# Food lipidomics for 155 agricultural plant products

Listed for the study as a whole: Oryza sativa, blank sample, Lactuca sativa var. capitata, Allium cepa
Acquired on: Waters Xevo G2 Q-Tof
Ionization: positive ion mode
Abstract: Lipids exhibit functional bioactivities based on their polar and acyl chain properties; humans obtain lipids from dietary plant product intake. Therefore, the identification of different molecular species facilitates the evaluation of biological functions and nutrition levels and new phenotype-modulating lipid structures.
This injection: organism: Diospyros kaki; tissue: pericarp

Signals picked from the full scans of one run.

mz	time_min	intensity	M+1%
918.820	8.52	4.3e2	-
1051.849	8.52	3.3e2	-
708.663	8.52	3.3e2	-
851.776	8.52	5.2e2	-
927.817	8.52	4.3e2	-
183.149	8.52	4.2e2	-
427.382	8.52	4.1e2	-
915.822	8.53	9.8e2	-
1043.814	8.53	7.9e2	-
879.752	8.53	5.9e2	-
836.763	8.53	6.9e2	-
924.815	8.53	5.7e2	-
944.849	8.53	3.8e2	-
837.754	8.54	5.1e2	-
838.782	8.54	4.7e2	-
994.867	8.54	7.2e2	-
995.856	8.54	6.0e2	-
167.037	8.54	4.2e2	-
1039.853	8.54	4.0e2	-
807.672	8.55	7.8e2	-
925.798	8.55	6.0e2	-
879.737	8.55	4.4e2	-
165.127	8.55	3.7e2	-
1046.812	8.55	8.5e2	-
1073.869	8.55	3.4e2	-
917.823	8.56	5.0e2	-
823.742	8.56	4.3e2	-
762.625	8.56	3.3e2	-
169.132	8.56	6.9e2	-
301.213	8.56	4.9e2	-
812.752	8.56	4.4e2	-
1037.919	8.56	4.0e2	-
410.389	8.56	3.6e2	-
688.652	8.57	9.9e2	-
836.775	8.57	9.5e2	83
669.628	8.57	9.0e2	-
876.804	8.57	7.8e2	-
670.628	8.57	7.6e2	-
1005.782	8.57	5.5e2	-
392.290	8.57	4.3e2	-
849.756	8.57	4.1e2	-
967.845	8.57	3.8e2	-
776.607	8.57	1.1e3	-
1032.782	8.57	8.5e2	33
114.092	8.57	4.9e2	-
139.124	8.57	4.5e2	-
822.652	8.57	4.5e2	-
729.701	8.57	4.3e2	-
824.661	8.57	3.3e2	-
1019.816	8.57	8.4e2	-
942.840	8.57	4.9e2	-
821.687	8.57	4.3e2	-
729.682	8.58	6.1e2	-
728.652	8.58	5.3e2	-
427.374	8.58	5.0e2	-
802.612	8.58	3.3e2	-
188.958	8.58	9.2e2	-
943.846	8.58	7.3e2	-
810.776	8.58	5.4e2	-
707.588	8.58	4.5e2	-
706.644	8.58	3.2e2	-
807.658	8.59	1.1e3	-
149.023	8.59	9.2e2	-
142.119	8.59	3.5e2	-
712.665	8.59	9.3e2	-
1050.867	8.59	4.6e2	-
1003.835	8.60	6.6e2	-
1055.840	8.60	6.3e2	-
125.107	8.60	5.2e2	-
670.601	8.60	4.6e2	-
1058.847	8.60	3.8e2	-
979.856	8.60	3.2e2	-
960.823	8.60	8.0e2	-
1020.906	8.60	6.1e2	-
170.129	8.60	8.7e2	-
997.864	8.60	4.1e2	-
1043.819	8.60	3.8e2	-
1038.888	8.60	3.7e2	-
796.728	8.60	3.4e2	-
877.805	8.60	3.3e2	-
1006.846	8.60	3.2e2	-
941.832	8.61	6.9e2	65
171.145	8.61	5.3e2	-
850.759	8.61	3.3e2	-
810.754	8.61	1.0e3	-
777.621	8.61	4.9e2	-
775.629	8.61	4.2e2	-
155.120	8.61	3.3e2	-
808.653	8.62	4.0e2	-
707.566	8.62	3.9e2	-
183.149	8.62	3.9e2	-
151.124	8.62	3.6e2	-
992.759	8.62	3.4e2	-
1019.803	8.62	9.8e2	-
1023.890	8.62	6.5e2	-
1029.832	8.62	6.1e2	-
808.676	8.62	4.8e2	-
712.651	8.62	4.3e2	-
713.650	8.62	3.8e2	-
838.778	8.62	3.5e2	-
902.819	8.63	9.1e2	-
824.769	8.63	6.2e2	-
111.092	8.63	6.2e2	-
188.959	8.63	6.0e2	-
992.782	8.63	4.8e2	-
1033.824	8.63	4.2e2	-
710.663	8.63	3.5e2	-
682.653	8.63	6.2e2	-
966.859	8.63	3.4e2	-
688.653	8.64	6.0e2	-
863.777	8.64	6.0e2	-
876.793	8.64	4.7e2	67
975.770	8.64	4.4e2	-
775.587	8.64	4.2e2	-
1051.867	8.64	4.0e2	-
1023.868	8.64	8.9e2	-
942.850	8.64	5.3e2	-
1066.897	8.64	4.9e2	-
864.797	8.64	4.0e2	-
862.791	8.65	7.3e2	-
1048.849	8.65	7.0e2	-
1057.821	8.65	5.4e2	37
964.841	8.65	3.5e2	-
1004.823	8.65	6.5e2	-
167.036	8.65	5.3e2	-
727.662	8.65	4.4e2	-
965.850	8.65	4.1e2	-
129.104	8.65	4.0e2	-
1151.974	8.65	3.5e2	-
190.959	8.66	9.1e2	-
750.704	8.66	5.3e2	-
155.117	8.66	3.8e2	-
1110.749	8.66	3.7e2	62
836.776	8.66	8.8e2	58
147.933	8.66	8.0e2	-
682.654	8.66	7.0e2	-
1050.854	8.67	8.8e2	-
863.791	8.67	6.3e2	-
301.219	8.67	5.2e2	-
710.680	8.67	5.1e2	-
427.384	8.67	4.9e2	-
780.665	8.67	3.6e2	-
942.834	8.67	6.0e2	-
683.655	8.67	5.6e2	-
960.831	8.67	5.5e2	-
1063.919	8.68	9.5e2	45
708.665	8.68	7.9e2	-
391.323	8.68	4.8e2	-
875.797	8.68	4.4e2	-
536.435	8.68	3.3e2	-
961.806	8.68	3.2e2	-
1032.844	8.68	8.6e2	-
1075.894	8.68	4.4e2	-
142.122	8.68	3.5e2	-
391.281	8.68	1.0e3	-
709.667	8.68	7.2e2	-
996.856	8.68	6.9e2	-
714.517	8.68	4.6e2	-
735.610	8.68	4.1e2	-
1038.823	8.68	3.6e2	-
1033.841	8.69	1.0e3	-
1031.807	8.69	8.4e2	-
188.961	8.69	7.5e2	-
1080.888	8.69	6.0e2	-
692.631	8.69	5.8e2	-
396.369	8.69	5.5e2	-
734.607	8.69	4.9e2	-
191.176	8.69	4.7e2	-
1036.924	8.69	4.7e2	-
965.823	8.69	3.5e2	-
1067.876	8.69	3.2e2	-
171.152	8.69	6.1e2	-
800.740	8.69	5.2e2	-
704.639	8.69	5.0e2	-
199.170	8.69	4.3e2	-
1059.856	8.69	4.0e2	-
803.621	8.69	3.7e2	-
536.426	8.69	3.4e2	-
427.368	8.70	8.8e2	-
776.618	8.70	8.4e2	-
1023.855	8.70	7.2e2	-
959.830	8.70	4.0e2	-
809.665	8.70	3.7e2	-
820.703	8.70	3.6e2	-
1058.878	8.70	3.3e2	-
169.134	8.70	9.6e2	-
806.648	8.70	7.0e2	-
775.602	8.70	6.9e2	-
820.688	8.70	5.3e2	-
692.622	8.70	4.2e2	-
1066.886	8.70	4.2e2	-
338.338	8.70	3.7e2	-
1023.883	8.71	6.2e2	-
801.745	8.71	4.7e2	-
279.160	8.71	4.7e2	-
712.682	8.71	3.6e2	-
810.772	8.71	3.4e2	-
1049.830	8.71	9.2e2	-
1272.027	8.71	4.6e2	-
863.780	8.72	6.7e2	-
926.823	8.72	6.1e2	-
1047.847	8.72	5.2e2	-
1048.835	8.72	4.8e2	-
128.107	8.72	4.7e2	-
760.607	8.72	4.0e2	-
995.763	8.72	3.7e2	-
1057.830	8.72	5.2e2	-
1035.845	8.72	4.5e2	-
735.594	8.72	4.2e2	-
167.034	8.72	3.5e2	-
994.793	8.72	8.4e2	-
708.661	8.72	7.1e2	-
183.150	8.72	6.0e2	-
190.959	8.72	5.5e2	-
780.626	8.72	5.3e2	-
207.162	8.72	5.2e2	-
439.359	8.72	4.7e2	-
850.771	8.72	3.4e2	-
805.645	8.73	1.0e3	-
777.606	8.73	3.3e2	-
809.673	8.73	3.2e2	-
952.837	8.73	4.6e2	-
427.375	8.73	4.1e2	-
149.931	8.74	1.0e3	-
1033.849	8.74	6.8e2	-
803.645	8.74	5.7e2	-
836.760	8.74	5.0e2	-
1075.878	8.74	4.6e2	-
439.349	8.74	4.6e2	-
151.123	8.74	4.1e2	-
183.142	8.74	4.0e2	-
156.141	8.74	5.6e2	-
995.850	8.74	5.4e2	-
964.812	8.74	5.2e2	-
927.847	8.74	4.2e2	-
1057.857	8.74	4.0e2	-
301.211	8.74	3.6e2	-
888.807	8.74	3.3e2	-
1050.863	8.75	7.6e2	-
890.777	8.75	4.0e2	-
808.665	8.75	1.0e3	-
1045.814	8.75	4.9e2	-
395.358	8.75	4.6e2	-
1035.845	8.75	4.1e2	-
1076.868	8.76	7.7e2	-
862.782	8.76	7.4e2	-
706.648	8.76	5.1e2	-
704.622	8.76	4.5e2	-
875.782	8.76	3.4e2	-
821.662	8.76	6.8e2	49
780.636	8.76	6.7e2	-
170.130	8.76	9.5e2	-
1004.838	8.76	5.5e2	-
1006.836	8.76	3.7e2	-
1080.860	8.76	3.5e2	-
1031.828	8.77	6.2e2	-
806.630	8.77	5.5e2	-
410.384	8.77	5.2e2	-
820.673	8.77	8.9e2	-
536.431	8.77	8.7e2	-
1046.820	8.77	6.7e2	-
851.774	8.77	5.8e2	-
837.773	8.77	5.7e2	-
1029.840	8.77	4.0e2	-
950.841	8.77	3.8e2	-
139.120	8.77	3.7e2	-
1038.845	8.78	9.1e2	-
129.101	8.78	4.5e2	-
994.880	8.78	3.6e2	-
763.637	8.78	3.2e2	-
427.361	8.78	3.2e2	-
1033.828	8.78	8.6e2	-
1080.880	8.78	8.3e2	47
1079.861	8.78	7.8e2	-
171.150	8.78	6.3e2	-
279.156	8.78	5.1e2	-
410.376	8.78	4.9e2	-
397.369	8.78	3.8e2	-
1280.358	8.78	3.7e2	-
1004.821	8.79	1.1e3	63
169.130	8.79	9.4e2	-
1003.782	8.79	7.1e2	-
995.873	8.79	6.6e2	-
993.777	8.79	6.1e2	-
777.620	8.79	6.0e2	-
865.796	8.79	5.5e2	88
1045.826	8.79	3.5e2	-
804.630	8.79	3.5e2	-
1278.352	8.79	7.3e2	81
1276.362	8.79	5.1e2	-
893.841	8.79	4.6e2	-
188.959	8.80	7.7e2	-
994.859	8.80	5.3e2	-
1030.841	8.80	5.0e2	-
1019.821	8.80	4.4e2	-
892.836	8.80	3.2e2	-
383.369	8.80	7.1e2	-
678.619	8.80	6.9e2	-
1032.835	8.80	4.3e2	-
129.105	8.80	4.2e2	-
125.106	8.80	3.6e2	-
927.825	8.80	3.2e2	-
761.594	8.81	1.1e3	-
762.631	8.81	1.0e3	-
1046.835	8.81	6.8e2	-
1064.857	8.81	5.1e2	-
427.380	8.81	4.4e2	-
838.797	8.81	4.3e2	-
1040.862	8.81	3.6e2	-
891.812	8.81	8.4e2	-
805.645	8.82	8.0e2	80
1277.371	8.82	6.4e2	-
392.290	8.82	3.7e2	-
919.837	8.82	3.6e2	-
826.791	8.82	3.2e2	-
158.156	8.82	3.2e2	-
1080.897	8.82	7.5e2	-
190.956	8.82	6.8e2	-
167.035	8.82	3.5e2	-
808.670	8.83	8.9e2	-
1024.852	8.83	7.1e2	-
1079.889	8.83	6.4e2	-
679.624	8.83	5.1e2	-
803.752	8.83	3.4e2	-
1005.830	8.84	6.7e2	-
802.761	8.84	5.2e2	-
787.617	8.84	6.2e2	-
1064.847	8.84	4.8e2	-
892.819	8.85	7.9e2	-
1039.848	8.85	7.3e2	-
1065.871	8.85	5.6e2	-
1035.824	8.85	3.5e2	-
706.662	8.85	3.4e2	-
878.788	8.85	7.2e2	44
678.610	8.85	6.0e2	-
852.796	8.85	8.3e2	-
1034.847	8.85	6.1e2	-
810.759	8.85	4.3e2	-
1105.889	8.85	3.5e2	-
780.636	8.85	3.5e2	-
828.783	8.86	6.8e2	69
903.799	8.86	6.0e2	-
802.742	8.86	5.9e2	-
919.855	8.86	5.8e2	-
1019.811	8.86	3.9e2	-
1066.876	8.86	3.8e2	-
1038.861	8.86	6.4e2	-
734.613	8.86	5.2e2	-
691.629	8.86	5.2e2	-
1073.825	8.86	4.1e2	-
1030.822	8.86	4.1e2	-
1044.836	8.86	3.8e2	-
917.841	8.87	8.4e2	-
881.779	8.87	4.8e2	-
777.613	8.87	4.6e2	-
1073.871	8.87	4.4e2	-
1064.866	8.87	4.3e2	-
338.346	8.87	3.5e2	-
1071.830	8.87	3.4e2	-
427.371	8.87	6.7e2	-
1217.400	8.87	5.0e2	56
1106.910	8.87	4.2e2	-
279.158	8.87	3.5e2	-
917.820	8.88	7.3e2	-
1080.877	8.88	5.6e2	47
1006.834	8.88	4.7e2	32
1216.391	8.88	3.9e2	-
1043.795	8.88	3.4e2	-
690.613	8.88	9.7e2	-
392.285	8.88	3.7e2	-
750.727	8.88	3.3e2	-
1003.828	8.89	1.0e3	67
690.624	8.89	9.1e2	-
803.629	8.89	4.2e2	-
1278.356	8.89	3.6e2	-
1079.880	8.89	8.2e2	-
149.024	8.89	6.5e2	-
804.648	8.89	5.8e2	-
944.868	8.89	5.3e2	-
776.601	8.89	5.1e2	-
1065.871	8.89	3.8e2	56
395.373	8.89	5.8e2	-
1058.837	8.90	4.4e2	-
779.609	8.90	4.3e2	-
301.216	8.90	4.2e2	-
779.638	8.90	6.7e2	-
879.819	8.90	6.3e2	-
395.365	8.90	6.0e2	-
190.959	8.91	8.3e2	-
1064.859	8.91	4.5e2	-
1051.854	8.91	3.8e2	-
1019.803	8.91	3.6e2	-
687.602	8.91	6.3e2	-
803.607	8.91	3.4e2	-
1075.871	8.92	8.7e2	-
1005.828	8.92	6.0e2	-
804.620	8.92	5.7e2	-
1035.838	8.92	5.6e2	-
881.758	8.92	5.5e2	-
167.039	8.92	4.9e2	-
